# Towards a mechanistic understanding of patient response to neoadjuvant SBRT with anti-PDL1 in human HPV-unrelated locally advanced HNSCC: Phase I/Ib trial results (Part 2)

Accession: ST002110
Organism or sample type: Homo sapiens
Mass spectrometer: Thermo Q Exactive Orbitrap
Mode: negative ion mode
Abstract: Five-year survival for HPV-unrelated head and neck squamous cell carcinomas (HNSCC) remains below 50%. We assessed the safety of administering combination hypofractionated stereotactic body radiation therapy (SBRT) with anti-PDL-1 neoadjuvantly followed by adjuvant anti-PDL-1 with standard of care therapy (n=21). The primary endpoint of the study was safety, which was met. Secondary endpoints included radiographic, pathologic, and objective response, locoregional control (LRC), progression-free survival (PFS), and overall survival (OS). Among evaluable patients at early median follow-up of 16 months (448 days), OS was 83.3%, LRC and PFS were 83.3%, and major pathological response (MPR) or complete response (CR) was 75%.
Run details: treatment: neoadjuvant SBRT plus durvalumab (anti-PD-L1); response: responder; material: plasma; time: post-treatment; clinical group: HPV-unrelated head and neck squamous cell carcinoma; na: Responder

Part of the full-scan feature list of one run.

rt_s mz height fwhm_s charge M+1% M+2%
3 167.070 4.0e3 2 - - -
4 142.995 4.2e3 3 - - -
5 159.014 5.5e3 3 - - -
6 118.925 3.4e4 9 - - -
6 96.976 6.1e3 22 - - -
6 190.975 5.6e3 5 - - -
6 172.885 8.3e3 5 - - -
6 261.941 7.4e3 14 - - -
6 115.002 6.5e3 12 - - -
6 203.056 4.7e3 6 - - -
6 180.077 4.2e3 6 - - -
7 228.964 6.3e3 7 - - -
7 147.963 6.2e3 3 - - -
7 166.923 2.0e4 5 - - -
7 203.990 1.7e4 5 - - -
7 235.962 9.1e3 19 - - -
7 246.886 8.1e3 4 - - -
7 318.929 7.2e3 3 - - -
7 180.972 7.0e3 15 - - -
7 206.980 6.6e3 4 - - -
7 111.038 5.7e3 7 - - -
7 184.915 5.4e3 5 - - -
7 116.971 5.3e3 4 - - -
7 145.024 5.2e3 8 - - -
7 209.067 4.9e3 6 - - -
7 118.028 4.5e3 6 - - -
7 246.939 4.2e3 5 - - -
8 218.959 1.6e4 19 - - -
8 150.953 5.9e3 5 - - -
8 232.975 1.7e4 13 - - -
8 174.968 1.2e4 15 - - -
8 221.946 8.9e3 6 - - -
8 118.942 4.4e3 4 - - -
9 197.807 5.8e4 6 - - -
9 195.810 5.5e4 5 - - -
9 146.937 2.3e4 20 - - -
9 190.928 2.3e4 10 - - -
9 240.910 9.4e3 5 - - -
9 207.967 6.5e3 16 - - -
9 126.944 4.1e3 4 - - -
9 199.804 3.2e4 6 - - -
9 131.035 1.5e4 8 - - -
9 257.819 1.1e4 8 - - -
9 201.801 7.2e3 5 - - -
9 83.049 5.0e3 8 - - -
9 146.995 4.8e3 3 - - -
9 152.938 4.4e3 7 - - -
9 162.838 4.3e3 4 - - -
10 173.056 5.3e3 10 - - -
11 126.934 4.5e3 4 - - -
12 148.014 5.3e3 18 - - -
12 146.965 5.6e3 8 - - -
12 128.009 5.2e3 10 - - -
12 108.936 4.6e3 4 - - -
13 159.040 6.5e3 24 - - -
13 118.028 4.3e3 4 - - -
14 172.141 5.6e3 20 - - -
14 130.058 5.2e3 7 - - -
15 153.913 4.5e3 3 - - -
15 208.960 1.7e4 16 - - -
15 226.965 6.4e3 14 - - -
15 261.914 6.2e3 11 - - -
15 147.055 6.1e3 10 - - -
15 111.038 4.6e3 9 - - -
15 93.044 4.3e3 6 - - -
16 129.017 5.3e3 5 - - -
17 131.983 6.4e3 17 - - -
17 170.081 5.7e3 18 - - -
17 171.076 5.2e3 5 - - -
17 116.070 4.8e3 17 - - -
17 222.976 6.0e3 16 - - -
17 158.089 4.3e3 3 - - -
18 131.035 1.3e4 6 - - -
18 75.027 6.1e3 6 - - -
18 270.975 5.3e3 12 - - -
18 177.077 4.9e3 6 - - -
18 126.038 4.8e3 6 - - -
18 152.034 4.7e3 10 - - -
18 148.948 1.2e4 12 - - -
18 189.006 9.9e3 21 - - -
18 188.009 8.4e3 22 - - -
19 201.025 3.1e4 23 - - -
19 106.003 5.5e3 5 - - -
20 102.987 1.2e4 11 - - -
20 91.029 2.2e5 16 - - -
20 158.977 1.4e5 15 1 13 -
20 172.993 1.1e5 21 1 12 -
20 187.009 7.0e4 22 - - -
20 130.982 4.1e4 14 - - -
20 144.998 2.7e4 21 - - -
20 176.959 8.6e3 11 - - -
20 228.964 6.1e3 14 - - -
20 146.996 5.3e3 13 - - -
20 206.979 5.0e3 13 - - -
20 169.122 4.9e3 4 - - -
20 203.022 4.7e3 9 - - -
20 120.953 4.6e3 4 - - -
21 304.914 7.8e3 17 - - -
21 318.929 6.6e3 11 - - -
21 148.938 6.4e3 15 - - -
21 147.963 6.4e3 7 - - -
21 162.954 6.2e3 15 - - -
21 109.998 5.6e3 13 - - -
21 83.049 4.6e3 6 - - -
21 208.939 1.7e4 16 - - -
21 151.951 6.6e3 21 - - -
21 142.995 5.9e3 4 - - -
21 150.953 5.6e3 17 - - -
21 147.019 4.9e3 9 - - -
22 377.005 5.6e3 10 - - -
22 83.012 4.2e3 8 - - -
23 151.025 5.3e3 11 - - -
23 79.016 4.8e3 9 - - -
23 115.002 4.4e3 2 - - -
24 92.928 9.4e3 12 - - -
24 153.922 5.2e3 12 - - -
24 123.007 4.3e3 4 - - -
24 155.960 6.3e3 16 - - -
24 391.021 4.2e3 4 - - -
24 199.097 3.9e3 5 - - -
25 129.988 4.6e3 5 - - -
26 246.939 4.5e3 4 - - -
27 131.035 1.1e4 4 - - -
27 106.016 5.2e3 6 - - -
27 121.014 4.1e3 3 - - -
27 83.995 5.7e3 6 - - -
27 148.039 3.9e3 5 - - -
28 119.945 5.2e3 13 - - -
28 183.897 6.5e3 9 - - -
28 142.995 6.1e3 4 - - -
28 177.077 4.5e3 6 - - -
29 174.969 9.3e3 7 - - -
29 200.880 6.7e3 4 - - -
29 154.050 4.9e3 5 - - -
29 171.040 4.9e3 10 - - -
29 153.091 4.6e3 5 - - -
29 126.943 4.2e3 4 - - -
30 163.951 4.6e4 20 - - -
30 207.941 3.8e4 19 - - -
30 220.960 3.2e4 19 - - -
30 242.943 1.9e4 21 - - -
30 222.955 1.4e4 18 - - -
30 261.914 7.4e3 5 - - -
30 257.925 7.2e3 18 - - -
30 167.833 6.7e3 14 - - -
30 176.046 5.8e3 7 - - -
30 221.946 5.8e3 6 - - -
30 167.056 5.5e3 4 - - -
30 129.988 5.5e3 3 - - -
30 140.070 5.3e3 6 - - -
30 112.026 5.0e3 4 - - -
30 190.858 4.8e3 6 - - -
30 236.971 2.5e4 18 - - -
30 121.941 9.5e3 5 - - -
30 190.975 6.9e3 18 - - -
30 213.149 5.6e3 5 - - -
30 348.998 5.4e3 7 - - -
30 180.859 4.4e3 4 - - -
31 149.936 7.1e4 6 - - -
31 234.975 6.3e4 18 - - -
31 177.967 5.2e4 21 - - -
31 164.926 5.1e4 28 1 16 -
31 146.922 5.0e4 18 - - -
31 193.926 4.8e4 20 - - -
31 235.973 4.4e4 20 - - -
31 192.928 3.5e4 6 - - -
31 118.925 2.9e4 15 - - -
31 163.839 2.0e4 18 - - -
31 199.804 1.9e4 5 - - -
31 243.909 1.9e4 18 - - -
31 178.948 1.5e4 21 - - -
31 147.920 1.3e4 7 - - -
31 136.893 9.6e3 13 - - -
31 197.903 8.6e3 7 - - -
31 196.905 8.5e3 6 - - -
31 119.961 7.2e3 19 - - -
31 119.033 6.4e3 19 - - -
31 108.027 6.3e3 3 - - -
31 130.086 6.2e3 4 - - -
31 191.946 6.2e3 18 - - -
31 91.920 5.8e3 19 - - -
31 144.044 5.2e3 6 - - -
31 139.039 5.1e3 4 - - -
31 115.002 5.1e3 3 - - -
31 142.040 5.0e3 7 - - -
31 147.963 5.0e3 3 - - -
31 246.886 7.2e3 6 - - -
31 139.907 7.1e3 15 - - -
31 170.081 6.0e3 11 - - -
32 148.918 2.1e4 20 - - -
32 169.122 5.5e3 8 - - -
33 463.922 5.6e4 2 - - -
33 229.958 1.6e5 3 - - -
33 218.015 1.4e5 1 - - -
33 294.993 1.3e5 2 - - -
33 145.941 1.1e5 3 - - -
33 460.948 9.1e4 1 - - -
33 652.974 8.8e4 3 - - -
33 140.964 8.3e4 3 - - -
33 259.007 7.8e4 2 - - -
33 495.883 6.5e4 1 - - -
33 461.946 5.7e4 2 - - -
33 496.880 5.6e4 1 - - -
33 296.937 5.5e4 1 - - -
33 92.928 2.7e4 2 - - -
33 275.932 2.5e4 1 - - -
33 107.925 1.7e4 2 - - -
34 217.016 1.3e5 2 - - -
34 653.973 8.2e4 3 - - -
34 289.936 5.0e4 1 - - -
34 161.936 1.2e5 2 - - -
34 168.998 9.4e4 3 - - -
34 687.910 8.0e4 2 - - -
34 132.943 4.3e4 2 - - -
34 860.964 4.1e4 1 - - -
34 304.960 1.2e5 3 - - -
34 247.942 1.1e5 2 - - -
34 229.454 1.0e5 2 - - -
34 426.962 9.4e4 2 - - -
34 250.932 6.6e4 2 - - -
34 335.953 5.4e4 2 - - -
34 91.930 3.6e4 8 - - -
35 264.952 1.6e5 2 - - -
35 879.936 1.2e5 3 1 88 64
35 878.936 9.0e4 2 - - -
35 175.952 1.8e5 5 - - -
35 303.952 1.8e5 3 - - -
35 447.958 1.8e5 5 - - -
35 160.938 1.8e5 3 - - -
35 433.963 9.4e4 2 - - -
35 355.891 8.7e4 2 - - -
35 488.868 7.6e4 2 - - -
35 341.898 2.2e5 2 - - -
35 130.963 1.8e5 5 - - -
35 345.904 1.7e5 2 - - -
35 189.931 1.7e5 3 - - -
35 344.906 1.5e5 3 - - -
35 159.956 1.5e5 3 - - -
35 88.953 1.5e5 3 - - -
35 143.950 1.0e5 2 - - -
35 533.924 1.7e5 2 - - -
35 104.927 8.4e4 1 - - -
36 534.932 1.5e5 2 - - -
36 98.963 1.6e5 3 - - -
36 290.983 1.9e5 3 - - -
36 424.901 1.8e5 2 - - -
36 114.932 1.7e5 3 - - -
36 143.070 1.1e5 3 - - -
36 67.017 8.3e4 3 - - -
37 116.948 1.9e5 5 - - -
37 158.959 1.8e5 3 - - -
37 115.002 1.2e5 3 - - -
37 71.012 8.6e4 3 - - -
37 128.034 2.0e5 2 - - -
37 125.008 1.2e5 1 - - -
37 125.023 7.9e4 2 - - -
38 165.039 1.9e5 1 - - -
38 296.038 2.1e5 1 - - -
38 292.827 2.0e5 1 - - -
38 187.876 1.7e5 2 - - -
38 152.045 6.9e4 3 - - -
39 84.008 2.2e5 2 - - -
39 350.901 2.1e5 1 - - -
39 352.898 1.3e5 1 - - -
39 111.019 1.5e5 3 - - -
39 96.008 1.3e5 3 - - -
39 108.019 1.1e5 3 - - -
39 176.927 2.2e5 1 - - -
39 161.993 2.2e5 1 - - -
39 103.951 1.9e5 2 - - -
39 122.035 1.3e5 3 - - -
39 322.932 1.1e5 2 - - -
39 102.018 8.2e4 3 - - -
40 402.938 2.1e5 1 - - -
40 499.040 1.9e5 1 - - -
40 136.050 1.9e5 5 - - -
40 446.981 1.8e5 1 - - -
40 158.006 1.8e5 1 - - -
40 125.034 1.5e5 4 - - -
40 316.986 1.4e5 1 - - -
40 234.983 1.4e5 3 - - -
40 116.034 1.3e5 1 - - -
40 295.052 1.3e5 1 - - -
40 374.990 1.3e5 1 - - -
40 110.023 1.1e5 2 - - -
40 320.034 2.0e5 1 - - -
40 377.008 1.9e5 2 - - -
40 418.950 1.8e5 1 - - -
40 402.037 1.8e5 2 - - -
40 484.940 1.7e5 1 - - -
40 183.015 1.7e5 1 - - -
40 164.956 1.7e5 3 - - -
40 362.992 1.6e5 2 - - -
40 325.125 1.6e5 1 - - -
40 471.008 1.4e5 1 - - -
40 334.050 1.4e5 2 - - -
40 72.008 9.5e4 3 - - -
40 102.055 2.1e5 1 - - -
40 633.035 2.1e5 1 - - -
40 125.023 1.7e5 2 - - -
40 442.002 1.5e5 6 - - -
40 99.007 1.5e5 2 - - -
40 293.049 1.4e5 1 - - -
40 253.809 1.4e5 3 - - -
40 524.004 1.3e5 2 - - -
40 151.060 1.3e5 2 - - -
40 298.807 1.3e5 4 - - -
40 120.011 8.9e4 2 - - -
40 236.065 8.2e4 3 - - -
41 91.029 2.0e5 12 - - -
41 155.001 9.5e4 3 - - -
41 199.037 2.1e5 1 - - -
41 73.028 2.0e5 3 - - -
41 273.023 8.6e4 3 - - -
41 151.025 2.0e5 1 - - -
41 165.041 2.0e5 3 - - -
41 362.081 1.9e5 1 - - -
41 165.031 1.9e5 1 - - -
41 532.009 1.7e5 1 - - -
41 590.755 1.6e5 1 - - -
41 560.041 1.6e5 1 - - -
41 146.081 1.5e5 2 - - -
41 241.084 1.5e5 2 - - -
41 435.990 1.4e5 1 - - -
41 159.065 1.4e5 2 - - -
41 435.086 1.4e5 2 - - -
41 168.077 1.3e5 1 - - -
41 636.759 1.2e5 1 - - -
41 710.739 1.0e5 2 - - -
41 157.086 9.8e4 2 - - -
41 151.039 9.4e4 1 - - -
42 484.077 2.2e5 2 - - -
42 580.095 1.8e5 2 - - -
42 262.070 1.7e5 1 - - -
42 294.094 1.6e5 1 - - -
42 248.054 1.6e5 1 - - -
42 948.741 1.5e5 2 - - -
42 628.028 1.3e5 2 - - -
42 444.083 1.2e5 1 - - -
42 128.070 1.1e5 2 - - -
42 838.706 1.1e5 2 - - -
42 962.756 9.9e4 1 - - -
42 449.102 7.9e4 1 - - -
42 299.037 6.7e4 1 - - -
42 130.943 2.2e5 2 - - -
42 594.111 1.2e5 2 - - -
42 662.098 8.5e4 1 - - -
42 213.085 1.1e5 7 - - -
42 293.012 6.1e4 4 - - -
43 470.033 7.8e4 3 - - -
43 715.039 6.7e4 2 - - -
43 783.026 5.8e4 2 - - -
43 552.035 5.2e4 2 - - -
43 662.963 4.8e4 2 - - -
43 403.000 1.5e5 4 - - -
43 769.011 9.6e4 3 - - -
43 634.994 9.3e4 3 - - -
43 402.938 8.7e4 5 - - -
43 716.996 5.6e4 2 - - -
43 288.988 4.1e4 7 - - -
43 254.944 4.0e4 5 - - -
43 702.025 3.9e4 2 - - -
43 457.018 3.6e4 2 - - -
43 364.978 3.6e4 2 - - -
43 222.049 3.3e4 2 - - -
43 514.930 2.3e4 2 - - -
43 596.933 2.0e4 2 - - -
43 145.097 2.2e5 9 - - -
43 374.969 2.1e5 5 - - -
43 306.981 2.0e5 6 - - -
43 456.972 2.0e5 6 - - -
43 644.960 2.0e5 4 - - -
43 142.974 2.0e5 8 - - -
43 470.987 1.8e5 5 - - -
43 538.975 1.7e5 5 - - -
43 524.959 1.6e5 4 - - -
43 552.990 1.6e5 5 - - -
43 320.997 1.6e5 5 - - -
43 292.966 1.4e5 5 - - -
43 442.956 1.3e5 5 - - -
43 360.953 1.3e5 5 - - -
43 754.995 1.3e5 3 1 20 -
43 606.962 1.2e5 4 - - -
43 702.981 1.1e5 3 - - -
43 510.943 1.1e5 4 - - -
43 726.964 1.1e5 4 - - -
43 592.947 9.5e4 4 - - -
43 484.941 7.7e4 4 - - -
43 580.959 7.0e4 3 - - -
43 566.943 6.9e4 4 - - -
43 808.968 6.6e4 4 - - -
43 306.961 6.6e4 20 - - -
43 648.948 6.2e4 2 - - -
43 594.975 6.2e4 2 - - -
43 660.934 6.0e4 4 - - -
43 836.997 5.7e4 3 - - -
43 770.968 5.6e4 3 - - -
43 470.925 5.5e4 5 - - -
43 620.023 5.4e4 3 - - -
43 224.978 5.4e4 4 - - -
